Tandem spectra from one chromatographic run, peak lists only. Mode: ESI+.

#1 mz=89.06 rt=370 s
89.0594 17
72.0806 34
72.0443 71
70.0649 43
61.0285 100
56.9650 86

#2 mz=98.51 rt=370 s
90.9475 8
88.0039 11
87.0037 6
81.0697 46
79.0542 12
79.0177 18
77.9987 10
72.9371 20
71.0490 13
70.9802 6
70.0126 43
61.0074 38
56.9650 100

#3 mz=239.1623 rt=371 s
163.0750 64
149.0602 5
109.1016 4
105.0333 100
91.0541 8
59.0492 21

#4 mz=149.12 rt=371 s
132.0033 40
131.0489 5
130.9662 36
122.0191 13
121.0282 46
113.9635 5
113.9400 5
112.9555 7
107.9501 4
105.0332 11
104.0084 13
96.0329 5
93.0332 6
89.9397 22
87.0437 5
84.9595 8
80.9925 4
73.0647 100
72.9370 5
71.9289 4
65.0385 6
59.0493 58

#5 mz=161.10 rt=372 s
136.0426 8
133.0647 53
125.9865 9
120.0290 5
118.0317 41
117.9798 15
117.0701 10
115.9641 8
114.9652 9
114.9562 12
113.9636 48
101.0596 9
99.9690 31
98.9612 15
97.9688 14
92.0524 21
84.9596 100
75.0261 30
74.0420 7
72.9371 11
56.9426 5

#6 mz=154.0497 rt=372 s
154.0496 36
137.0430 7
136.0391 100
135.9453 6
117.9344 7
113.9635 60
109.1011 6
95.0854 4
72.9370 23

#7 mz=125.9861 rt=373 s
111.0205 5
109.1012 28
109.0648 18
109.0282 7
108.9609 4
107.0855 6
99.0032 6
89.9397 44
85.9452 16
84.9596 100
84.9374 7
83.0488 7
81.0698 70
81.0333 7
80.9926 16
79.0540 28
69.0333 7
67.9348 25
67.0541 16
56.9648 5
55.0545 5

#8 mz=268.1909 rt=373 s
196.1053 7
195.1015 100
177.0906 77
166.9424 6
98.9838 35
88.9694 5

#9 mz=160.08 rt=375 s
141.9583 11
136.0421 5
133.0645 11
127.9791 7
118.0317 28
113.9635 100
97.9686 23
92.0524 14
75.0259 19
72.9370 15
56.9424 9
55.9345 4

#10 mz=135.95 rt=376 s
118.0318 6
89.0596 22
74.0680 9
73.0647 100
72.9369 4

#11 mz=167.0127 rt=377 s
149.0452 5
149.0238 6
142.9666 5
126.9717 5
124.9562 4
111.0203 5
105.9628 13
84.9596 100
73.0647 11

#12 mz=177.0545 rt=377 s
158.9612 6
150.0267 6
149.0232 100
135.9453 16
128.9506 35
117.9346 17
114.9714 11
113.9635 11
107.9503 9
96.9609 38
89.9399 7
70.9578 6
55.9346 9

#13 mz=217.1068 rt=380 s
217.1066 59
199.0954 8
174.0840 4
173.0808 81
157.9660 4
156.0734 5
155.0701 100
111.1166 5
111.0440 50
101.0596 11
89.0594 4
83.0491 23
69.0700 12
55.0543 5

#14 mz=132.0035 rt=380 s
117.9594 21
115.9639 44
113.9635 67
105.0698 9
90.9476 9
89.0017 12
88.0041 19
87.0440 13
79.9966 8
78.9989 18
75.0260 25
73.0647 17
72.9370 100

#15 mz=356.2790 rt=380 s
250.1883 8
249.1847 77
177.0909 45
176.1192 31
161.0960 100
133.1012 7
118.0774 16

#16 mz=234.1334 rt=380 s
218.1108 6
217.1069 100
207.0318 6
199.0965 9
189.0201 13
173.0807 60
155.0701 42
111.0440 24
101.0595 7
100.1118 7
83.0488 8

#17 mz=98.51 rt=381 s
88.0040 12
87.0039 7
81.0697 44
79.0540 15
79.0177 15
78.9986 8
77.9988 13
72.9371 22
71.0490 13
70.9803 5
70.0126 40
61.0075 34
56.9650 100

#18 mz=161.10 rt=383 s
136.0425 7
133.0646 62
125.9860 11
118.0317 44
117.9797 15
117.0699 10
114.9654 10
114.9563 9
113.9636 51
101.0597 6
99.9690 25
98.9612 15
97.9687 15
92.0525 25
84.9596 100
75.0260 39
72.9369 8

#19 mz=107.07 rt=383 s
105.0697 39
91.0542 100
89.9393 8
89.0595 10
79.9897 6
79.9791 6
79.0541 94
72.9369 6
71.9296 8
56.9650 13

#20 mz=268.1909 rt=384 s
218.2207 6
195.1012 100
177.0908 82
161.0955 9
110.8866 5
98.9841 14
65.9217 5

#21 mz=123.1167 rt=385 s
123.1164 28
105.9540 4
105.0335 5
96.0442 6
95.0853 8
95.0491 28
81.0698 48
79.0542 37
79.0177 38
70.0126 100
67.0542 8
61.0074 90
56.9651 55

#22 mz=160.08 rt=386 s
141.9584 12
136.0421 5
133.0648 17
127.9794 6
118.0318 35
113.9636 100
97.9687 24
92.0525 17
75.0260 20
74.0420 4
72.9371 13
56.9424 7

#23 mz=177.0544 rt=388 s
158.9612 5
150.0266 6
149.0232 100
135.9454 11
128.9506 33
118.0315 4
117.9346 15
114.9713 11
113.9636 8
107.9503 7
96.9609 33
89.9399 5
75.0260 4
70.9579 5
55.9347 8

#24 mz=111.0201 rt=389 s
98.9612 16
97.9532 5
95.0118 5
93.0695 12
89.0018 37
88.0041 74
87.0038 10
83.9965 5
79.9966 16
79.0177 38
78.9989 71
77.9984 13
77.0202 4
74.9374 5
72.9370 13
70.9800 4
70.0126 100
69.0699 23
68.9934 4
61.0074 69
56.9650 82
55.0544 5

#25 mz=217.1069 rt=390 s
217.1066 59
199.0961 9
174.0839 6
173.0806 86
156.0737 6
155.0700 100
128.9504 4
127.0751 4
111.1166 5
111.0438 53
101.0596 12
89.0594 5
83.0490 24
69.0698 11
55.0543 4

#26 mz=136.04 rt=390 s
136.0383 10
118.0315 7
90.9476 4
89.0594 23
75.0258 4
74.9526 8
74.0679 9
73.0647 100
72.9370 11
56.9424 8

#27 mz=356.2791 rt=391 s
249.1846 85
177.0907 42
176.1193 35
162.0994 9
161.0959 100
118.0776 20

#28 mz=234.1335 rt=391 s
218.1103 9
217.1067 100
207.0312 6
199.0967 9
189.0204 12
173.0805 57
155.0701 44
111.0438 18
101.0595 7

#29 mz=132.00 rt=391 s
117.9594 19
115.9640 37
113.9636 71
105.0696 8
90.9474 9
89.0018 11
88.0041 15
87.0438 13
78.9990 13
75.0260 27
73.0648 19
72.9371 100

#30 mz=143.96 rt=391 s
126.9720 5
122.0191 12
104.0087 12
103.9555 8
97.1012 8
85.9453 6
84.9596 100
83.0853 4
55.0544 5

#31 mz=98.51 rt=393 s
90.9473 8
88.0041 12
87.0038 10
81.0697 45
79.0541 16
79.0177 14
78.9986 9
77.9987 12
72.9370 21
71.0490 16
70.9803 6
70.0125 45
61.0074 31
56.9650 100

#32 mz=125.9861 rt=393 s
109.1012 18
109.0647 10
108.9613 5
99.0032 9
89.9398 27
85.9453 13
84.9596 100
84.9373 9
83.0488 4
81.0698 39
80.9925 12
79.0542 16
71.9292 4
67.9349 23
67.0541 9

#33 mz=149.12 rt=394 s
132.0035 42
131.0491 5
130.9663 36
122.0191 13
121.0283 46
113.9638 5
113.9403 6
112.9555 7
107.9501 5
105.9628 4
105.0330 13
104.0086 17
93.0333 6
89.9398 24
87.0439 5
84.9594 6
80.9924 5
73.0647 100
72.9370 5
71.9291 6
65.0385 7
59.0494 58

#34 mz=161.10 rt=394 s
136.0424 7
133.0645 48
125.9860 8
118.0318 58
117.9797 13
117.0700 10
114.9562 6
113.9635 46
101.0597 8
99.9691 20
98.9612 13
97.9685 14
92.0526 27
84.9596 100
76.0255 6
75.0259 42
74.0419 7
72.9370 8

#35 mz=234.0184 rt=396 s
217.1067 100
199.0964 9
189.0206 10
173.0805 60
155.0698 37
111.0438 24
83.0489 7

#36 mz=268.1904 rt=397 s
255.7277 6
245.0801 5
227.9778 5
195.1013 100
177.0907 61
163.0756 7
161.0961 8
161.0470 5
136.9016 4
135.9301 5
118.1224 5
100.9119 5
98.9839 12

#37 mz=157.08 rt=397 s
157.0834 84
139.1118 10
139.0752 4
138.0448 22
136.0394 10
121.1011 5
115.9639 100
111.9680 20
111.0801 10
106.9918 22
97.0647 11
95.0854 11
93.0696 10
81.0697 10
78.9969 19
74.9374 18
69.0697 18
56.9650 25

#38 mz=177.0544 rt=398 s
158.9614 7
150.0266 6
149.0232 100
135.9452 11
128.9506 29
118.0316 5
117.9347 17
114.9714 11
113.9636 9
107.9502 7
96.9609 33
89.9398 6
75.0259 4
70.9579 5
55.9346 9

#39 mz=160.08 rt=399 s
141.9585 12
136.0422 10
133.0647 18
128.9506 5
127.9790 6
118.0317 50
113.9635 100
97.9686 22
96.9608 7
92.0525 25
75.0260 34
74.0419 6
72.9371 15
56.9424 6
55.9344 4

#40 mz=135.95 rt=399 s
119.0125 17
118.0316 7
91.0175 7
89.0596 22
80.0494 10
75.0258 5
74.0680 9
73.0647 100
72.9369 5

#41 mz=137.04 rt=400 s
137.0429 60
120.0159 20
119.0127 100
118.9426 22
118.0318 30
109.0643 14
108.0441 20
95.0853 18
93.0696 19
92.0523 16
91.0540 15
91.0177 57
90.9475 30
90.0628 7
81.0696 20
80.0493 55
75.0261 27
74.9527 27
74.0681 40
73.0647 29
72.9371 39
56.9424 25

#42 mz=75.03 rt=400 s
75.0260 56
56.9651 100

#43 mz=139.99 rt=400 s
139.9875 18
126.9725 46
123.0803 8
121.1009 8
116.9718 34
111.0438 17
108.9613 48
98.9838 6
98.9612 100
97.0646 16
95.0855 69
95.0491 7
93.0697 18
84.9594 20
83.0490 25
81.0698 31
79.0542 8
69.0698 14
67.9347 23
67.0540 18
57.9349 19
56.9650 40

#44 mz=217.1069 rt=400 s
217.1066 59
199.0964 9
173.0807 81
156.0735 4
155.0701 100
111.1167 6
111.0439 54
101.0597 12
89.0595 5
83.0490 24
69.0699 12

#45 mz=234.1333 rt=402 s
218.1108 10
217.1069 100
207.0311 4
199.0961 8
189.0214 11
173.0807 54
163.0052 5
155.0702 42
111.0441 24
100.1120 10

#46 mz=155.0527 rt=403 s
155.0531 7
137.0426 20
136.0391 100
113.9635 4

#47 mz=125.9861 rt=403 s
111.0205 6
109.1008 14
109.0644 14
109.0282 5
108.9611 5
107.9504 4
99.0029 12
89.9397 25
85.9450 16
85.0643 6
84.9595 100
84.9375 11
83.0489 7
81.0697 59
80.9925 12
79.0540 15
69.0334 5
67.9346 19
67.0541 5
56.9649 6

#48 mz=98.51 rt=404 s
90.9478 8
88.0041 14
87.0041 8
81.0698 53
79.0542 13
79.0178 15
78.9987 9
77.9987 10
72.9370 21
71.0491 15
70.0125 37
61.0074 35
56.9650 100

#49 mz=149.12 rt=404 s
132.0034 38
131.0487 4
130.9662 29
122.0192 12
121.0283 37
113.9633 4
113.9402 5
112.9555 6
105.0330 10
104.0084 12
93.0333 4
89.9397 16
87.0437 4
84.9593 6
74.0679 4
73.0647 100
65.0384 5
59.0493 51

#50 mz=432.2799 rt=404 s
230.0254 4
133.0857 48
98.9841 18
89.0596 100
87.0439 5

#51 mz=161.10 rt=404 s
141.9587 5
136.0423 13
133.0646 61
125.9863 12
118.0317 63
117.9798 19
117.0698 12
116.9718 5
115.9639 9
114.9651 15
114.9561 12
113.9636 73
101.0596 9
99.9691 37
98.9614 18
97.9688 19
92.0525 40
84.9596 100
75.0260 53
74.0419 9
72.9370 12
56.9424 8

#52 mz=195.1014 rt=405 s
163.0750 12
155.0530 6
154.0495 100
137.0426 4
136.0390 97
113.9399 4

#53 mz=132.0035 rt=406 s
117.9594 30
115.9640 62
113.9635 74
105.0698 4
98.9613 8
91.0543 4
90.9475 9
89.0017 14
88.0041 29
87.0439 11
79.9965 9
78.9987 20
75.0259 28
73.0647 15
72.9370 100

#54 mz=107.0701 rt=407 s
105.0695 13
91.0541 100
89.9397 7
89.0598 10
79.0542 78
77.0383 10
62.9376 6
56.9649 18

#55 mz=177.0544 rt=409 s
158.9611 5
150.0263 8
149.0230 100
135.9451 11
128.9504 34
118.0316 7
117.9345 14
114.9713 11
113.9635 8
107.9502 6
96.9607 36
89.9398 6
75.0258 5
70.9577 5
55.9346 9

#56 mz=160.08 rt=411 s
141.9585 11
136.0426 7
133.0647 14
128.9506 4
127.9793 5
118.0318 48
113.9636 100
97.9687 27
96.9611 5
92.0525 21
75.0260 30
74.0421 7
72.9371 14
56.9425 8

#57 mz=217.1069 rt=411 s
217.1065 56
199.0964 8
174.0837 5
173.0808 81
156.0735 6
155.0701 100
111.1165 5
111.0440 48
101.0596 11
89.0594 5
83.0491 24
69.0699 13

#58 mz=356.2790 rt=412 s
250.1887 10
249.1844 91
177.0905 45
176.1193 32
161.0958 100
160.1242 8
118.0775 18

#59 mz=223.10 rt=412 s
177.0544 14
150.0265 5
149.0231 100
141.9586 5
129.1384 11
95.0490 7

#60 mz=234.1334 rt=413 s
218.1090 10
217.1068 100
207.0311 7
199.0968 10
189.0209 11
173.0806 56
163.0047 5
155.0700 40
111.0440 22
101.0594 6
100.1119 7
83.0490 6

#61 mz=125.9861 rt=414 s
111.0207 7
109.1012 22
109.0647 22
109.0288 4
108.9613 8
107.0853 6
89.9397 20
85.9453 24
85.0647 6
84.9596 100
84.9372 7
83.0489 7
81.0697 63
81.0331 4
80.9927 4
79.0540 17
67.9349 30
67.0543 8
56.9648 14

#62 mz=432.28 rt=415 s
363.3889 4
247.0318 4
133.0856 54
98.9841 20
89.0595 100
87.0438 5

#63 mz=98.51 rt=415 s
90.9476 8
88.0039 15
87.0039 9
81.0698 50
79.0542 13
79.0178 15
78.9986 9
77.9987 13
72.9370 26
71.0492 15
70.0125 42
61.0074 35
56.9650 100

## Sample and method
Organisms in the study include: Bacteria, Fungi
MS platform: Q Exactive Plus
Method: reverse phase LC-MS/MS, Q Exactive Plus
Material: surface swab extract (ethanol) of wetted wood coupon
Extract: ethanol swab extract
Dataset: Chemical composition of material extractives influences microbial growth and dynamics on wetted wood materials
